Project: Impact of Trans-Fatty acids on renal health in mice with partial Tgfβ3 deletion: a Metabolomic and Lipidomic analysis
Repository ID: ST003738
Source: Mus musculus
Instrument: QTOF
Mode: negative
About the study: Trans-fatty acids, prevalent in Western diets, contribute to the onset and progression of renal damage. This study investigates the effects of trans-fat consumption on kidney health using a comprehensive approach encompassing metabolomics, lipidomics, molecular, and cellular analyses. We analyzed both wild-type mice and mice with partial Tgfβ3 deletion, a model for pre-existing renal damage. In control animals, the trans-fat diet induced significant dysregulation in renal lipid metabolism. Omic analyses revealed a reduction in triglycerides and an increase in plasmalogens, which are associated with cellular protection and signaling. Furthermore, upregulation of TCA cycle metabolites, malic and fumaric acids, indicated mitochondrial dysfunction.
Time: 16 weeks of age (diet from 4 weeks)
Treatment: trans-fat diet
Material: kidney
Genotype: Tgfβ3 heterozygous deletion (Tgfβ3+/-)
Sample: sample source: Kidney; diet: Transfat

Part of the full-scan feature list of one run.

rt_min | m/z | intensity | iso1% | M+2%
34.72 | 371.956 | 8.7e2 | - | -
34.72 | 207.975 | 8.7e2 | - | -
34.74 | 208.985 | 9.1e2 | - | -
34.77 | 102.933 | 1.1e3 | - | -
34.77 | 266.969 | 9.6e2 | - | -
34.77 | 336.989 | 9.3e2 | - | -
34.79 | 310.986 | 1.3e3 | - | -
34.79 | 307.969 | 9.5e2 | - | -
34.81 | 264.906 | 8.4e2 | - | -
34.82 | 241.070 | 1.1e3 | - | -
34.82 | 120.940 | 9.9e2 | - | -
34.84 | 188.949 | 8.8e2 | - | -
34.86 | 253.922 | 1.7e3 | - | -
34.87 | 420.845 | 1.2e3 | - | -
34.89 | 382.989 | 8.7e2 | - | -
34.94 | 235.925 | 2.2e3 | - | -
34.94 | 356.988 | 1.1e3 | - | -
34.96 | 154.991 | 2.8e3 | - | -
34.99 | 357.984 | 1.1e3 | - | -
34.99 | 182.915 | 9.3e2 | - | -
34.99 | 368.006 | 8.6e2 | - | -
35.04 | 152.995 | 1.5e3 | - | -
35.04 | 208.915 | 9.2e2 | - | -
35.06 | 371.951 | 9.5e2 | - | -
35.07 | 430.047 | 1.4e3 | - | -
35.07 | 248.962 | 1.2e3 | - | -
35.09 | 291.901 | 8.6e2 | - | -
35.11 | 194.989 | 8.3e2 | - | -
35.14 | 188.949 | 9.2e2 | - | -
35.19 | 363.926 | 1.1e3 | - | -
35.19 | 327.971 | 1.1e3 | - | -
35.22 | 226.922 | 9.1e2 | - | -
35.24 | 203.955 | 1.0e3 | - | -
35.24 | 266.969 | 8.4e2 | - | -
35.26 | 156.998 | 1.2e3 | - | -
35.26 | 227.912 | 9.6e2 | - | -
35.27 | 218.982 | 1.1e3 | - | -
35.29 | 420.849 | 1.0e3 | - | -
35.32 | 221.971 | 1.2e3 | - | -
35.32 | 365.919 | 9.0e2 | - | -
35.36 | 297.902 | 9.7e2 | - | -
35.37 | 371.957 | 9.1e2 | - | -
35.39 | 467.917 | 1.1e3 | - | -
35.41 | 235.925 | 2.3e3 | - | -
35.41 | 330.954 | 2.0e3 | - | -
35.41 | 327.967 | 9.3e2 | - | -
35.41 | 102.933 | 9.2e2 | - | -
35.41 | 431.045 | 8.4e2 | - | -
35.42 | 146.955 | 2.4e3 | - | -
35.44 | 504.025 | 9.1e2 | - | -
35.47 | 128.975 | 2.2e3 | - | -
35.51 | 938.932 | 2.1e3 | - | -
35.51 | 461.004 | 8.5e2 | - | -
35.52 | 253.923 | 1.4e3 | - | -
35.54 | 220.937 | 8.7e2 | - | -
35.56 | 212.022 | 8.5e2 | - | -
35.57 | 327.184 | 9.5e2 | - | -
35.57 | 228.992 | 9.1e2 | - | -
35.57 | 366.909 | 9.0e2 | - | -
35.59 | 227.913 | 1.2e3 | - | -
35.59 | 248.965 | 8.9e2 | - | -
35.64 | 301.034 | 1.1e3 | - | -
35.66 | 146.955 | 2.1e3 | - | -
35.67 | 292.984 | 1.2e3 | - | -
35.69 | 310.986 | 1.1e3 | - | -
35.69 | 307.969 | 8.5e2 | - | -
35.71 | 363.927 | 1.2e3 | - | -
35.71 | 178.957 | 8.8e2 | - | -
35.74 | 145.946 | 1.7e3 | - | -
35.74 | 378.081 | 9.3e2 | - | -
35.81 | 239.905 | 1.8e3 | - | -
35.84 | 310.965 | 1.9e3 | - | -
35.84 | 176.950 | 1.1e3 | - | -
35.84 | 432.002 | 1.1e3 | - | -
35.86 | 327.970 | 9.3e2 | - | -
35.94 | 405.047 | 9.1e2 | - | -
35.94 | 311.039 | 8.5e2 | - | -
35.99 | 371.957 | 8.5e2 | - | -
36.01 | 221.969 | 1.3e3 | - | -
36.04 | 297.902 | 1.1e3 | - | -
36.04 | 253.926 | 1.0e3 | - | -
36.04 | 431.046 | 9.4e2 | - | -
36.04 | 218.981 | 8.7e2 | - | -
36.06 | 209.929 | 1.1e3 | - | -
36.07 | 162.951 | 8.7e2 | - | -
36.09 | 235.926 | 2.2e3 | - | -
36.09 | 255.943 | 1.4e3 | - | -
36.11 | 230.012 | 8.9e2 | - | -
36.17 | 253.923 | 1.5e3 | - | -
36.17 | 504.066 | 9.6e2 | - | -
36.22 | 182.916 | 9.6e2 | - | -
36.26 | 289.907 | 9.3e2 | - | -
36.27 | 146.955 | 1.9e3 | - | -
36.29 | 218.983 | 1.1e3 | - | -
36.29 | 213.018 | 9.1e2 | - | -
36.36 | 327.971 | 9.7e2 | - | -
36.44 | 253.919 | 1.5e3 | - | -
36.44 | 221.974 | 1.3e3 | - | -
36.49 | 186.934 | 1.0e3 | - | -
36.56 | 297.904 | 8.4e2 | - | -
36.57 | 310.986 | 9.8e2 | - | -
36.57 | 289.907 | 9.0e2 | - | -
36.61 | 154.991 | 2.7e3 | - | -
36.61 | 253.925 | 1.2e3 | - | -
36.62 | 253.919 | 1.4e3 | - | -
36.64 | 239.018 | 8.4e2 | - | -
36.76 | 365.920 | 9.2e2 | - | -
36.77 | 332.175 | 9.9e2 | - | -
36.77 | 100.953 | 8.7e2 | - | -
36.79 | 420.845 | 1.0e3 | - | -
36.81 | 221.968 | 1.1e3 | - | -
36.82 | 151.892 | 1.0e3 | - | -
36.84 | 310.986 | 1.1e3 | - | -
36.84 | 248.964 | 1.0e3 | - | -
36.84 | 156.956 | 9.1e2 | - | -
36.86 | 301.034 | 9.7e2 | - | -
36.87 | 292.987 | 9.8e2 | - | -
36.89 | 154.990 | 2.7e3 | - | -
36.89 | 181.992 | 9.3e2 | - | -
36.91 | 176.953 | 9.7e2 | - | -
36.92 | 297.901 | 1.2e3 | - | -
36.94 | 292.982 | 9.0e2 | - | -
36.96 | 151.889 | 1.1e3 | - | -
36.96 | 186.934 | 1.0e3 | - | -
37.02 | 102.934 | 9.7e2 | - | -
37.04 | 152.995 | 1.3e3 | - | -
37.04 | 327.961 | 9.5e2 | - | -
37.06 | 269.132 | 9.2e2 | - | -
37.07 | 236.968 | 1.1e3 | - | -
37.12 | 221.970 | 1.1e3 | - | -
37.19 | 292.983 | 1.1e3 | - | -
37.21 | 420.849 | 9.0e2 | - | -
37.29 | 352.856 | 2.0e3 | - | -
37.29 | 156.997 | 1.0e3 | - | -
37.31 | 221.968 | 9.6e2 | - | -
37.37 | 176.953 | 9.0e2 | - | -
37.37 | 278.911 | 8.8e2 | - | -
37.39 | 218.981 | 8.9e2 | - | -
37.41 | 158.949 | 8.4e2 | - | -
37.42 | 243.889 | 1.0e3 | - | -
37.42 | 313.942 | 8.7e2 | - | -
37.42 | 151.891 | 8.6e2 | - | -
37.47 | 154.991 | 2.5e3 | - | -
37.47 | 235.925 | 1.7e3 | - | -
37.47 | 184.878 | 8.7e2 | - | -
37.49 | 151.889 | 1.1e3 | - | -
37.52 | 253.999 | 9.4e2 | - | -
37.54 | 102.933 | 9.3e2 | - | -
37.56 | 86.954 | 9.0e2 | - | -
37.56 | 227.912 | 8.6e2 | - | -
37.57 | 236.951 | 1.2e3 | - | -
37.59 | 327.964 | 8.4e2 | - | -
37.67 | 146.955 | 1.6e3 | - | -
37.69 | 184.003 | 1.0e3 | - | -
37.71 | 152.994 | 1.1e3 | - | -
37.71 | 327.184 | 1.1e3 | - | -
37.74 | 365.922 | 9.2e2 | - | -
37.74 | 258.985 | 8.4e2 | - | -
37.77 | 420.844 | 9.3e2 | - | -
37.82 | 151.892 | 8.5e2 | - | -
37.86 | 431.992 | 8.7e2 | - | -
37.91 | 152.994 | 1.3e3 | - | -
37.96 | 144.943 | 9.6e2 | - | -
37.99 | 176.953 | 9.5e2 | - | -
38.06 | 235.925 | 1.7e3 | - | -
38.07 | 221.970 | 1.1e3 | - | -
38.09 | 248.964 | 1.1e3 | - | -
38.11 | 172.868 | 9.4e2 | - | -
38.14 | 154.991 | 2.8e3 | - | -
38.14 | 221.975 | 1.1e3 | - | -
38.17 | 142.897 | 9.1e2 | - | -
38.21 | 262.858 | 1.0e3 | - | -
38.26 | 152.994 | 1.1e3 | - | -
38.26 | 369.012 | 8.9e2 | - | -
38.32 | 151.888 | 1.1e3 | - | -
38.32 | 291.883 | 8.6e2 | - | -
38.34 | 235.925 | 1.7e3 | - | -
38.37 | 365.922 | 8.6e2 | - | -
38.51 | 289.904 | 9.4e2 | - | -
38.52 | 154.991 | 2.0e3 | - | -
38.52 | 292.984 | 9.5e2 | - | -
38.67 | 221.970 | 1.0e3 | - | -
38.69 | 352.855 | 1.6e3 | - | -
38.69 | 255.944 | 1.1e3 | - | -
38.71 | 221.974 | 1.2e3 | - | -
38.72 | 176.953 | 9.7e2 | - | -
38.76 | 146.956 | 1.8e3 | - | -
38.77 | 297.901 | 8.4e2 | - | -
38.82 | 235.926 | 1.7e3 | - | -
38.82 | 311.965 | 8.7e2 | - | -
38.87 | 327.185 | 1.1e3 | - | -
38.87 | 152.995 | 9.4e2 | - | -
38.91 | 154.991 | 2.4e3 | - | -
38.91 | 176.950 | 9.6e2 | - | -
39.02 | 292.982 | 8.9e2 | - | -
39.06 | 332.176 | 9.2e2 | - | -
39.07 | 327.963 | 8.6e2 | - | -
39.09 | 235.925 | 1.9e3 | - | -
39.11 | 152.995 | 1.0e3 | - | -
39.14 | 311.963 | 8.6e2 | - | -
39.17 | 117.931 | 8.9e2 | - | -
39.22 | 202.929 | 9.1e2 | - | -
39.27 | 420.846 | 9.6e2 | - | -
39.32 | 154.991 | 1.8e3 | - | -
39.39 | 176.950 | 9.6e2 | - | -
39.44 | 255.943 | 1.0e3 | - | -
39.44 | 118.939 | 8.6e2 | - | -
39.51 | 221.969 | 9.0e2 | - | -
39.54 | 307.969 | 9.4e2 | - | -
39.62 | 152.994 | 1.1e3 | - | -
39.64 | 292.980 | 8.6e2 | - | -
39.72 | 235.925 | 1.5e3 | - | -
39.77 | 236.954 | 1.0e3 | - | -
39.87 | 93.035 | 2.9e3 | - | -
39.87 | 221.975 | 1.1e3 | - | -
39.89 | 214.059 | 1.0e3 | - | -
